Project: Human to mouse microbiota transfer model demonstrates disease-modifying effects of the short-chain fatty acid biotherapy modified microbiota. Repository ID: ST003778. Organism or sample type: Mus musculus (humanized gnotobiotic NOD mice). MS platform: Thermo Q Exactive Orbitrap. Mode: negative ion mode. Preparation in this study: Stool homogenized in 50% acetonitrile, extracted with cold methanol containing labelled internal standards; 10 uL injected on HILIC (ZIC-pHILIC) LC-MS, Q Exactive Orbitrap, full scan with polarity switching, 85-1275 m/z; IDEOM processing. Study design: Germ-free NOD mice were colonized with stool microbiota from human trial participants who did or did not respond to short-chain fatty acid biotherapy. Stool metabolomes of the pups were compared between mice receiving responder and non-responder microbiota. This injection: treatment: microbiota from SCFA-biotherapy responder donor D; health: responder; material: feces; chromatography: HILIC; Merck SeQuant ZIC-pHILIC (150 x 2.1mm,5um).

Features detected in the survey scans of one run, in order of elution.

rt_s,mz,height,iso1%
49,106.0408,1.2e6,-
98,106.0408,9.2e5,6
149,106.0408,8.1e5,-
176,487.3046,9.2e5,27
182,94.9804,1.0e6,-
183,106.0408,1.2e6,-
183,714.5068,6.8e5,-
183,865.4932,6.4e5,76
184,740.5170,6.0e5,-
184,654.4596,5.5e5,-
184,603.4460,3.7e5,-
184,449.7505,3.3e5,74
185,616.4602,2.2e6,-
185,666.0583,1.7e6,-
185,738.5064,1.4e6,-
185,588.4670,1.2e6,-
185,451.8436,3.3e5,-
186,558.4595,1.2e6,-
186,481.3330,1.2e6,30
186,776.5125,4.3e5,-
186,462.2553,4.0e5,-
186,452.3500,3.8e5,-
187,578.4857,1.7e6,-
187,496.3526,6.8e5,-
187,486.2561,6.3e5,-
187,615.4582,4.4e5,-
188,494.3375,3.1e6,-
188,492.3221,2.5e6,-
188,574.4524,2.1e6,-
188,538.4477,1.7e6,39
188,463.2885,1.6e6,-
188,579.4964,1.6e6,54
188,537.4502,1.3e6,-
188,583.4621,5.5e5,-
188,276.2093,5.1e5,-
188,387.1550,5.1e5,-
188,428.3167,4.3e5,-
188,722.5320,3.6e5,-
189,573.4510,2.3e6,-
189,533.4562,1.3e6,49
